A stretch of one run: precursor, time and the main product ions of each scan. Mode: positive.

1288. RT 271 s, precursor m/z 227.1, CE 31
strong (>30%): 133.1 134.2 162.2 208.1 209.1
medium (5-30%): 119.1 120.2 135.1 161.1 166.1 167.2 174.1 175.1 190.1
weak (<5%): 163.2 191.2 193.1 210.1

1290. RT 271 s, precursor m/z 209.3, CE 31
strong (>30%): 134.1 135.1
medium (5-30%): 133.3
weak (<5%): 136.2

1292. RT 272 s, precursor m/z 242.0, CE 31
strong (>30%): 225.1

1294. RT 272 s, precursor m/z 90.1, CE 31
strong (>30%): 62.1 72.1
medium (5-30%): 58.2 61.4
weak (<5%): 57.2 59.8 73.2 90.2

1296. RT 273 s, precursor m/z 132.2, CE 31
strong (>30%): 86.2

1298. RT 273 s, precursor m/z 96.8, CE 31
strong (>30%): 55.1 69.1 79.1
medium (5-30%): 67.0
weak (<5%): 97.2

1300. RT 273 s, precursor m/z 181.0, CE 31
strong (>30%): 133.1 134.1
medium (5-30%): 135.1 148.9 163.1
weak (<5%): 132.2 161.0 162.0

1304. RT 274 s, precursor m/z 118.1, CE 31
strong (>30%): 72.1

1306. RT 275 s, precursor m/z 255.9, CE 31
strong (>30%): 237.1 238.1
medium (5-30%): 130.2 151.2 185.1 195.2 199.1 209.1 210.1 211.0 213.0 219.2 223.0 224.0 226.9 228.0 228.9 239.1

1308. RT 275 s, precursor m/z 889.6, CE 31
strong (>30%): 573.1 746.0 830.4 870.3 872.6
medium (5-30%): 348.4 658.7 696.1 759.5 787.0 800.3 807.3 818.1 856.5 861.2 866.4 871.0 871.7

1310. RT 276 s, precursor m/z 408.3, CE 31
strong (>30%): 306.2 362.2
medium (5-30%): 173.1 253.2 288.2 289.2 307.3 316.2 334.2 345.3 363.3
weak (<5%): 174.2 208.1 271.2 290.2 317.2 344.5 390.3

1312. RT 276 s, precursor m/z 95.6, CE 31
strong (>30%): 63.2 67.2
medium (5-30%): 68.2

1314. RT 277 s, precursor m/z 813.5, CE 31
strong (>30%): 777.4 780.3 795.4
medium (5-30%): 371.3 541.7 654.1 684.1 752.4 758.8 762.6 767.2 769.6 771.9 790.0 792.9 794.1 796.4 797.9

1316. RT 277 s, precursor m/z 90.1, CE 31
strong (>30%): 61.5 72.1
medium (5-30%): 57.0 62.1
weak (<5%): 60.5 73.1

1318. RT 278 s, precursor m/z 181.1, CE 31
strong (>30%): 133.2 134.1
medium (5-30%): 135.1 149.0 163.1
weak (<5%): 132.2 160.9 162.0

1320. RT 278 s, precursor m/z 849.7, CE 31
strong (>30%): 720.3 804.7 813.2 820.1 821.4 830.3 831.4 832.0 832.7
medium (5-30%): 492.1 622.3 632.6 699.4 703.6 777.1 783.7 794.6 799.6

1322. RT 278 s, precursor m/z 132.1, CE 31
strong (>30%): 86.1

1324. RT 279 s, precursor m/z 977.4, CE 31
strong (>30%): 847.1 938.3 952.0 958.4 959.4 960.5 967.3
medium (5-30%): 683.1 761.5 798.1 861.5 862.3 903.3 931.8 940.2 942.6 948.6 950.4

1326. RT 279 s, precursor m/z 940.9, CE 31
strong (>30%): 912.0 912.9 918.7 921.5 922.5 923.5 924.6
medium (5-30%): 481.5 681.8 696.5 709.5 753.5 797.7 882.5 890.7 894.8 895.7 913.6

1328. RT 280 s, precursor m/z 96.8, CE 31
strong (>30%): 55.2 69.2 79.1
weak (<5%): 65.3

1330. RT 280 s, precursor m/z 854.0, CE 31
strong (>30%): 809.4 834.4 835.5
medium (5-30%): 579.6 610.9 622.1 673.7 724.7 725.6 755.8 759.4 794.0 801.6 824.0 824.9 836.4 838.7 841.2

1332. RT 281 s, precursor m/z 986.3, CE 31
strong (>30%): 857.2 873.3 912.9 957.2 966.6 967.5 968.4 969.4
medium (5-30%): 397.4 631.4 656.2 728.3 775.4 812.5 854.9 898.6 940.3 957.9

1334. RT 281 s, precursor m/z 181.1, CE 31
strong (>30%): 133.1 134.1
medium (5-30%): 135.1 149.0 163.1
weak (<5%): 161.0 162.0

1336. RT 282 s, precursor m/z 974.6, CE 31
strong (>30%): 868.9 872.0 945.6 953.5 955.5 956.6 957.7 958.7 965.0
medium (5-30%): 750.5 836.5 844.3 860.6 870.7 900.9 903.4 914.8 959.6

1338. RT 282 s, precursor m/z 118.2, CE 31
strong (>30%): 72.1

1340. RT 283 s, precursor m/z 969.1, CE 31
strong (>30%): 684.0 923.6 949.8 950.5 951.5
medium (5-30%): 514.2 670.6 713.9 724.5 829.0 853.5 854.5 868.7 925.6 928.1 934.2 935.2 952.6

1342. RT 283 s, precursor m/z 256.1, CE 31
strong (>30%): 239.1

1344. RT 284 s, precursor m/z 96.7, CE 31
strong (>30%): 55.1 69.1 79.1
medium (5-30%): 67.3
weak (<5%): 68.1

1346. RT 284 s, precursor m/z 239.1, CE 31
strong (>30%): 147.1 175.2
medium (5-30%): 133.1 148.2 176.2 188.1 221.1
weak (<5%): 135.2 179.2 206.1

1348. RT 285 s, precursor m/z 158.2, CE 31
strong (>30%): 102.1
medium (5-30%): 103.2
weak (<5%): 57.2 116.1 158.2

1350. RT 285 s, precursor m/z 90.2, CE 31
strong (>30%): 62.0 72.0
medium (5-30%): 61.0 73.2
weak (<5%): 58.3 90.2

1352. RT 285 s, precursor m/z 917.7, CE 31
strong (>30%): 855.4 898.4 899.4 900.4
medium (5-30%): 549.7 688.7 736.1 786.2 788.2 789.4 801.6 802.7 817.0 873.4 874.5 886.5 888.6 902.4

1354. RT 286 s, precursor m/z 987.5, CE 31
strong (>30%): 959.1 968.4 969.6 970.7 971.7
medium (5-30%): 360.3 703.6 799.3 805.4 857.6 870.3 877.5 901.6 941.6 943.5 949.0 952.6 977.1

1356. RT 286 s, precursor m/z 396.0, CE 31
strong (>30%): 153.1 264.7 349.4 351.2 367.0 377.1 378.3
medium (5-30%): 174.8 202.9 212.4 260.9 311.3 314.7 321.1 350.1 363.0 364.9 396.4

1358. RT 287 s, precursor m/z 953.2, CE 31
strong (>30%): 368.3 889.4 924.4 933.5 934.5 935.6 937.0
medium (5-30%): 390.2 693.2 708.1 741.3 823.8 862.1 874.6 909.3 923.4 927.5 942.7

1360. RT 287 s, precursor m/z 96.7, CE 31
strong (>30%): 55.1 69.1 79.2
weak (<5%): 65.0

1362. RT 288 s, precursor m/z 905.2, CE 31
strong (>30%): 876.6 885.7 886.6 887.7 888.7
medium (5-30%): 517.3 562.3 573.3 580.8 709.6 720.2 800.5 829.4 834.5 848.9 862.7 868.5 895.3

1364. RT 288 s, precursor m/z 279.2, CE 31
strong (>30%): 201.1
medium (5-30%): 202.1 279.1
weak (<5%): 219.1

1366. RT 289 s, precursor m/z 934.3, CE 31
strong (>30%): 718.5 914.8 916.0 917.1 919.5
medium (5-30%): 501.4 723.6 839.4 849.0 869.1 872.2 875.4 889.5 890.5 900.5 911.5 913.3 925.0

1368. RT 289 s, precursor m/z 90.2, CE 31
strong (>30%): 62.1 72.0
medium (5-30%): 61.5
weak (<5%): 57.9 73.2

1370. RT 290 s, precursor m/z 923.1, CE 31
strong (>30%): 903.5 904.5 905.1 905.9
medium (5-30%): 604.6 681.5 706.3 776.4 793.5 799.5 806.0 809.5 823.6 836.4 860.4 862.0 877.6 911.5

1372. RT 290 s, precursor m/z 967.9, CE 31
strong (>30%): 931.2 949.6 950.5
medium (5-30%): 603.4 645.7 725.2 835.6 851.6 866.1 868.8 885.0 895.4 923.6 927.9 938.7 939.5 948.4 951.4

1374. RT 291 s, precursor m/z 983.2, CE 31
strong (>30%): 910.8 963.6 964.4 965.5 966.5
medium (5-30%): 480.8 809.7 827.0 828.0 864.3 917.7 937.6 940.5 951.7 953.5 954.7 955.6 967.5

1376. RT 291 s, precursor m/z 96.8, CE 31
strong (>30%): 55.2 69.1 79.1
weak (<5%): 57.4 97.1

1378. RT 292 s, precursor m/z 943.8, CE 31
strong (>30%): 495.3 729.5 830.5 855.6 859.6 899.0 905.7 916.0 920.5 924.7 925.6 926.6 929.6 931.5 932.8
medium (5-30%): 731.3 814.4 829.8

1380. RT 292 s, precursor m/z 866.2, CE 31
strong (>30%): 816.4 832.3 847.3 848.5 852.1 855.8
medium (5-30%): 666.7 681.5 692.1 702.9 725.2 798.9 808.0 835.6 836.6 841.1 845.5 849.5

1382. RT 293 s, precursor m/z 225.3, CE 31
strong (>30%): 100.1
medium (5-30%): 143.2
weak (<5%): 83.1 101.1

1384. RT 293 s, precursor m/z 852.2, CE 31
strong (>30%): 776.9 813.7 815.7 819.4
medium (5-30%): 734.3 765.6 768.6 772.9 773.5 776.2 783.0 790.8 796.8 804.9 810.8 823.8 838.9 840.7

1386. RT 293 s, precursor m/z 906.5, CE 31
strong (>30%): 840.3 847.5 852.0 854.5 863.9 864.6 867.5 876.4 877.8 878.8 879.9 884.0 887.6 888.8 889.7 894.2 895.0 896.1

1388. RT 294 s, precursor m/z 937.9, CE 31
strong (>30%): 840.6 841.8 864.2 872.1 884.0 888.8 902.5 918.7 921.5 925.2 926.5
medium (5-30%): 857.6 863.5 883.3 886.8 890.4 899.7 923.5

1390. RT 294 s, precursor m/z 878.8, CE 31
strong (>30%): 842.6
medium (5-30%): 679.9 694.4 707.1 750.7 754.6 781.1 799.7 820.3 821.5 828.4 834.1 838.8 844.8 849.7 860.3 861.6 869.7

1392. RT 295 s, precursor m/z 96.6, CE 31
strong (>30%): 55.1 69.1 79.0
medium (5-30%): 67.0 77.8
weak (<5%): 82.2

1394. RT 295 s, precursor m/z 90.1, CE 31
strong (>30%): 62.0 72.0
medium (5-30%): 61.2
weak (<5%): 57.0 73.0

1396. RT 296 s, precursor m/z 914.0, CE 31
strong (>30%): 591.3 852.2 864.6 866.9 870.6 894.6 895.7 899.4 900.6 903.7
medium (5-30%): 769.2 770.1 785.5 860.3 873.4 878.8 891.3 896.7

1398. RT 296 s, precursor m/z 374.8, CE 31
strong (>30%): 342.0 359.7
medium (5-30%): 343.1 360.8
weak (<5%): 328.2

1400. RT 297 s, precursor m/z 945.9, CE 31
strong (>30%): 801.0 876.8 917.6 927.9
medium (5-30%): 598.3 700.3 770.7 779.2 785.8 802.3 833.8 865.6 881.5 890.7 902.8 924.3 926.0 928.7

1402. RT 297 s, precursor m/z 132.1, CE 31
strong (>30%): 86.1
weak (<5%): 88.9

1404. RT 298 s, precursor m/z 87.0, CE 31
strong (>30%): 69.1
medium (5-30%): 55.1
weak (<5%): 57.1

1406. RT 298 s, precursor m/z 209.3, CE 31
strong (>30%): 194.2 209.1
medium (5-30%): 195.1

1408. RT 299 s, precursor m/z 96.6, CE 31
strong (>30%): 55.1 69.1 79.1
medium (5-30%): 68.4
weak (<5%): 67.0

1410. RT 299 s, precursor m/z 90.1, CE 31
strong (>30%): 61.9 72.1
medium (5-30%): 57.2 61.0
weak (<5%): 58.2 73.2 90.0

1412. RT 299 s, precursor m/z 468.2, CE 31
strong (>30%): 310.1 333.4 421.1 423.1 435.4 436.3 439.2 449.3 450.4 451.2 454.1 468.2
medium (5-30%): 392.3 393.3 410.6 424.5 458.1 459.3

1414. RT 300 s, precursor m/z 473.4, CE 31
strong (>30%): 331.0 353.3 399.3 410.2 416.6 440.3 441.2 442.3 444.3 454.1 455.0 455.6 456.5 459.0 461.1
medium (5-30%): 359.7 430.5 473.7

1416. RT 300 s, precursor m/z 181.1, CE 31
strong (>30%): 133.1 134.1
medium (5-30%): 135.2 148.9 163.1
weak (<5%): 132.2 136.1 161.0 162.0

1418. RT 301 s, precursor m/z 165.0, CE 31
strong (>30%): 133.1
medium (5-30%): 132.1

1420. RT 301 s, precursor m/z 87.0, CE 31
strong (>30%): 55.1 69.1
medium (5-30%): 57.1

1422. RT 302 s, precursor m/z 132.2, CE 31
strong (>30%): 86.1
weak (<5%): 89.0

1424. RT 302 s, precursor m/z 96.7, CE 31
strong (>30%): 55.2 69.1 79.2
medium (5-30%): 67.2 68.2
weak (<5%): 63.3

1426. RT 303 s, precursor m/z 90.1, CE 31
strong (>30%): 62.1 72.0
medium (5-30%): 60.5 61.4
weak (<5%): 57.1 58.0 73.2

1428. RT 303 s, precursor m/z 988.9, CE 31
strong (>30%): 678.5 806.1 825.4 858.9 934.7 939.3 955.5 957.7 969.3 970.1 970.8 971.6 972.7
medium (5-30%): 395.7 797.9 836.8 944.0 988.6

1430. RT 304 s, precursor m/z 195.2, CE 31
strong (>30%): 167.1
weak (<5%): 149.1 163.1 168.1

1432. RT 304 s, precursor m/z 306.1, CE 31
strong (>30%): 288.9
medium (5-30%): 145.0 271.1
weak (<5%): 216.0 216.9 287.4

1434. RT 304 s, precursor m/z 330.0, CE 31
strong (>30%): 253.0 283.1 297.1 311.2 312.2
medium (5-30%): 241.1 251.0 268.2 269.0 271.2 284.3 285.1 298.2 298.9 301.3 310.6 314.4 330.3

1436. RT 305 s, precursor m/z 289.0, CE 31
strong (>30%): 270.3
medium (5-30%): 118.2 144.1 271.2
weak (<5%): 100.2 243.1 257.1

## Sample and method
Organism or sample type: Rattus norvegicus
MS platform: Thermo Q Exactive Orbitrap
Material: brain tissue
Method: positive mode, reversed phase C18-PFP
Run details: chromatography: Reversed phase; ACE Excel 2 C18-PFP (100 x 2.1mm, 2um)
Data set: Cocaine administration and withdrawal
